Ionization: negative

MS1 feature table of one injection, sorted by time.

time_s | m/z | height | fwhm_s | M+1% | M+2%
1143 | 581.670 | 2.0e0 | 4 | - | -
1144 | 150.915 | 5.8e0 | 4 | - | -
1144 | 173.869 | 2.1e1 | 4 | - | -
1144 | 152.901 | 1.0e1 | 4 | - | -
1144 | 317.789 | 4.1e0 | 2 | - | -
1145 | 180.900 | 8.1e0 | 7 | - | -
1145 | 658.689 | 2.0e0 | 6 | - | -
1145 | 263.864 | 1.3e1 | 6 | - | -
1145 | 132.866 | 6.1e0 | 3 | - | -
1146 | 127.870 | 5.1e0 | 6 | - | -
1146 | 148.910 | 3.0e0 | 4 | - | -
1146 | 172.872 | 8.1e0 | 6 | - | -
1146 | 117.930 | 7.9e0 | 3 | - | -
1146 | 489.722 | 3.0e0 | 4 | - | -
1147 | 190.929 | 1.5e1 | 4 | - | -
1147 | 128.928 | 4.6e0 | 4 | - | -
1147 | 223.933 | 2.0e0 | 7 | - | -
1147 | 206.972 | 1.6e1 | 5 | - | -
1147 | 145.932 | 1.0e1 | 4 | - | -
1147 | 105.936 | 6.1e0 | 6 | - | -
1148 | 178.981 | 1.1e1 | 5 | - | -
1148 | 159.897 | 6.1e0 | 5 | - | -
1148 | 229.008 | 5.1e0 | 6 | - | -
1148 | 138.004 | 2.2e0 | 4 | - | -
1149 | 263.869 | 1.2e1 | 4 | - | -
1149 | 352.851 | 8.1e0 | 7 | - | -
1149 | 387.801 | 4.1e0 | 5 | - | -
1150 | 262.851 | 1.2e1 | 5 | - | -
1150 | 136.862 | 7.1e0 | 3 | - | -
1150 | 210.940 | 5.1e0 | 4 | - | -
1151 | 103.916 | 9.1e0 | 4 | - | -
1151 | 132.866 | 7.1e0 | 4 | - | -
1151 | 223.933 | 2.0e0 | 7 | - | -
1151 | 321.024 | 2.0e0 | 4 | - | -
1151 | 158.976 | 2.0e0 | 5 | - | -
1151 | 118.988 | 8.1e0 | 5 | - | -
1152 | 156.897 | 7.2e0 | 5 | - | -
1152 | 615.706 | 4.1e0 | 4 | - | -
1152 | 162.977 | 1.3e1 | 3 | - | -
1152 | 134.986 | 1.2e1 | 5 | - | -
